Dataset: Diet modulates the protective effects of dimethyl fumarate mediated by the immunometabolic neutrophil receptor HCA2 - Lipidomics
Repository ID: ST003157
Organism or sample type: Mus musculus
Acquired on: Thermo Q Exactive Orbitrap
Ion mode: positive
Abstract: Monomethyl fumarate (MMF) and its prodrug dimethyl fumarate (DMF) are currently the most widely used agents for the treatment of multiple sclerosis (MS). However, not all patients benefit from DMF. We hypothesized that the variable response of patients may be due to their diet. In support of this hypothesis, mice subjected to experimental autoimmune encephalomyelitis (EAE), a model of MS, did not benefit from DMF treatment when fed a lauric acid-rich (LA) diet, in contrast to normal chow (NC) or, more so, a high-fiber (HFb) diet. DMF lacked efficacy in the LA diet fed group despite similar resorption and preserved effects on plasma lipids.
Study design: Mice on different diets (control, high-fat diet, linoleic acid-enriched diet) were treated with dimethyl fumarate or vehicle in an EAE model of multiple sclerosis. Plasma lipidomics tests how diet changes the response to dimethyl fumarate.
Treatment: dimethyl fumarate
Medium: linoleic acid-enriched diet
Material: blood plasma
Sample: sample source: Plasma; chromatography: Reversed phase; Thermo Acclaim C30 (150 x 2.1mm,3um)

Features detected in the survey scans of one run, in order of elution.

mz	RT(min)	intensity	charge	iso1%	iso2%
782.469	3.50	3.5e6	2	76	-
813.531	3.50	3.4e6	2	80	-
906.077	3.50	3.3e6	2	86	-
773.957	3.50	3.1e6	2	100	-
511.276	3.50	2.8e6	1	19	-
760.457	3.50	2.5e6	2	66	-
928.091	3.50	2.5e6	2	111	-
751.943	3.50	2.4e6	2	74	-
950.104	3.50	1.5e6	-	-	-
729.930	3.50	1.4e6	2	65	-
784.573	3.50	1.4e6	-	-	-
586.323	3.50	1.3e6	-	-	-
765.444	3.50	9.3e5	2	82	-
1370.799	3.50	7.1e5	-	-	-
1107.650	3.50	7.0e5	-	-	-
862.051	3.54	5.5e6	2	95	-
840.039	3.54	5.4e6	1	57	-
791.518	3.54	2.6e6	2	91	-
309.276	3.54	2.2e6	-	-	-
769.505	3.54	1.4e6	2	93	-
1282.748	3.54	1.3e6	1	80	-
610.397	3.54	1.2e6	-	-	-
1326.773	3.54	1.1e6	-	-	-
873.544	3.54	1.0e6	-	-	-
828.597	3.54	9.9e5	-	-	-
890.562	3.54	8.9e5	-	-	-
1636.046	3.54	8.7e5	-	-	-
824.480	3.54	8.4e5	-	-	-
624.739	3.54	8.2e5	3	117	-
740.547	3.54	7.8e5	-	-	-
542.318	3.54	6.2e5	-	-	-
787.500	3.54	4.4e5	-	-	-
586.388	3.59	7.1e6	3	104	-
818.025	3.59	6.0e6	2	82	-
796.013	3.59	5.4e6	2	93	-
571.712	3.59	3.8e6	3	86	-
751.986	3.59	2.0e6	2	106	-
445.266	3.59	2.0e6	-	-	-
1238.722	3.59	1.3e6	1	77	-
595.388	3.59	1.2e6	-	-	-
1097.522	3.59	9.8e5	-	-	-
1723.097	3.59	9.1e5	-	-	-
548.309	3.59	8.3e5	-	-	-
598.382	3.59	6.6e5	-	-	-
851.026	3.59	6.5e5	-	-	-
1546.990	3.59	6.2e5	-	-	-
846.537	3.59	5.9e5	-	-	-
632.167	3.59	5.7e5	-	-	-
765.988	3.59	5.7e5	-	-	-
1370.886	3.59	4.6e5	-	-	-
532.334	3.63	8.6e6	1	30	-
774.000	3.63	4.4e6	2	101	-
473.260	3.63	2.7e6	-	-	-
557.037	3.63	1.9e6	3	75	-
1150.670	3.63	1.3e6	1	76	-
1194.698	3.63	1.3e6	1	77	-
492.341	3.63	1.0e6	-	-	-
1137.518	3.63	9.1e5	1	68	-
1163.534	3.63	7.6e5	-	-	-
1591.015	3.63	6.4e5	-	-	-
725.980	3.63	5.5e5	-	-	-
824.521	3.63	5.4e5	-	-	-
809.513	3.63	4.9e5	-	-	-
1089.622	3.63	4.2e5	-	-	-
738.488	3.68	8.0e6	2	84	-
716.475	3.68	4.5e6	2	74	-
530.355	3.68	3.6e6	1	32	-
614.177	3.68	1.4e6	1	35	-
1106.646	3.68	1.0e6	-	-	-
729.974	3.68	1.0e6	2	92	-
684.160	3.68	7.5e5	-	-	-
657.199	3.68	7.0e5	-	-	-
1018.594	3.68	4.8e5	-	-	-
536.368	3.73	1.2e7	1	28	-
558.350	3.73	2.9e6	1	25	-
694.462	3.73	2.5e6	2	67	-
676.230	3.73	2.1e6	1	50	-
601.331	3.73	1.8e6	-	-	-
471.282	3.73	1.1e6	-	-	-
556.394	3.73	7.9e5	-	-	-
1062.620	3.73	6.3e5	-	-	-
554.173	3.78	4.9e6	-	-	-
371.099	3.78	4.4e6	-	-	-
355.068	3.78	2.1e6	-	-	-
672.449	3.78	1.2e6	2	75	-
650.938	3.78	4.3e5	-	-	-
574.384	3.82	1.0e7	1	37	5
428.371	3.82	3.6e6	-	-	-
856.544	3.82	6.4e5	-	-	-
597.369	3.82	6.2e5	-	-	-
562.324	3.87	1.0e7	1	31	-
1139.535	3.87	6.3e6	1	71	31
1137.698	3.87	5.9e6	-	-	-
650.436	3.87	4.7e6	1	49	-
1067.699	3.87	2.3e6	1	72	-
1041.680	3.87	1.5e6	-	-	-
1081.710	3.87	7.7e5	-	-	-
811.849	3.87	6.1e5	-	-	-
600.399	3.90	2.6e6	-	-	-
808.030	3.95	4.6e6	-	-	-
1045.712	3.95	3.5e6	1	54	-
1019.698	3.95	3.1e6	-	-	-
1661.053	3.95	2.5e6	-	-	-
524.244	3.95	9.2e5	-	-	-
1571.089	3.98	9.4e6	1	119	-
1085.683	3.98	7.7e6	1	51	28
1596.081	3.98	6.7e6	-	-	-
2116.426	3.98	4.9e6	-	-	-
1365.385	3.98	4.6e6	2	99	-
261.929	3.98	1.8e6	-	-	-
489.283	3.98	1.7e6	-	-	-
524.315	4.02	6.3e6	-	-	-
341.303	4.02	2.6e6	-	-	-
1058.720	4.02	2.4e6	2	107	-
871.574	4.02	2.0e6	2	98	-
1099.694	4.02	1.3e6	-	-	-
1044.698	4.02	1.2e6	-	-	-
808.531	4.05	4.8e6	2	50	-
1103.705	4.05	2.4e6	2	174	-
1082.718	4.05	1.3e6	-	-	-
1095.726	4.09	1.0e7	1	68	27
1005.681	4.09	5.8e6	-	-	-
1027.663	4.09	2.5e6	1	78	-
827.547	4.09	1.4e6	-	-	-
872.624	4.09	1.2e6	-	-	-
1049.647	4.13	2.8e6	-	-	-
504.303	4.13	1.2e6	-	-	-
549.358	4.13	9.7e5	-	-	-
891.351	4.13	8.2e5	-	-	-
572.365	4.16	9.1e6	1	28	-
614.337	4.16	3.4e6	1	40	-
594.409	4.16	2.8e6	1	38	-
526.286	4.16	1.2e6	-	-	-
682.325	4.16	7.9e5	-	-	-
740.548	4.16	6.1e5	-	-	-
461.261	4.16	6.0e5	-	-	-
824.569	4.16	4.5e5	-	-	-
780.542	4.16	2.9e5	-	-	-
544.335	4.18	1.3e6	-	-	-
616.391	4.18	9.7e5	1	27	-
465.232	4.18	5.8e5	-	-	-
518.319	4.18	5.7e5	-	-	-
604.310	4.18	4.8e5	-	-	-
542.319	4.18	3.2e5	-	-	-
338.340	4.18	3.1e5	-	-	-
729.494	4.18	2.7e5	-	-	-
485.262	4.18	2.2e5	-	-	-
576.400	4.21	2.1e6	-	-	-
598.382	4.21	6.5e5	-	-	-
696.522	4.21	5.8e5	-	-	-
617.177	4.21	5.4e5	-	-	-
386.324	4.21	3.1e5	-	-	-
617.463	4.21	2.6e5	-	-	-
750.311	4.21	2.4e5	-	-	-
408.307	4.23	4.2e5	-	-	-
1019.186	4.23	2.6e5	-	-	-
406.328	4.23	2.6e5	-	-	-
628.192	4.26	3.2e6	1	58	42
1130.613	4.26	5.5e5	1	63	-
1152.595	4.26	3.0e5	-	-	-
371.099	4.26	2.9e5	-	-	-
355.068	4.26	2.2e5	-	-	-
585.268	4.29	3.6e6	1	40	8
508.375	4.29	1.2e6	1	31	-
299.137	4.29	8.5e5	1	18	-
607.250	4.29	8.3e5	1	43	-
629.232	4.29	7.4e5	1	36	-
651.214	4.29	6.1e5	1	33	-
653.483	4.29	3.3e5	1	38	-
480.380	4.29	2.5e5	-	-	-
899.503	4.29	2.5e5	1	61	-
530.356	4.29	2.2e5	-	-	-
664.453	4.31	4.0e5	1	33	-
440.291	4.31	3.4e5	1	31	-
952.648	4.31	2.4e5	2	93	-
908.620	4.31	2.3e5	2	63	-
560.367	4.36	6.4e6	1	30	4
532.372	4.36	2.0e6	1	31	-
501.294	4.36	1.3e6	1	24	-
520.375	4.36	5.6e5	1	30	-
576.341	4.36	4.8e5	1	27	-
707.504	4.36	3.6e5	1	47	-
469.312	4.36	3.0e5	-	-	-
510.390	4.40	1.2e7	1	28	5
511.294	4.40	8.3e5	1	25	-
489.311	4.40	7.7e5	1	34	-
466.328	4.40	7.3e5	1	20	-
473.299	4.40	6.3e5	1	28	-
624.398	4.40	3.9e5	1	38	-
710.196	4.43	1.9e6	1	54	40
602.416	4.43	1.7e6	1	37	6
536.406	4.43	9.9e5	1	32	-
564.401	4.43	7.8e5	1	28	-
793.625	4.43	3.8e5	-	-	-
424.281	4.43	3.0e5	-	-	-
431.383	4.43	2.3e5	-	-	-
715.153	4.43	2.3e5	-	-	-
362.301	4.43	2.3e5	-	-	-
584.427	4.46	5.5e5	1	31	-
637.490	4.46	2.6e5	1	41	-
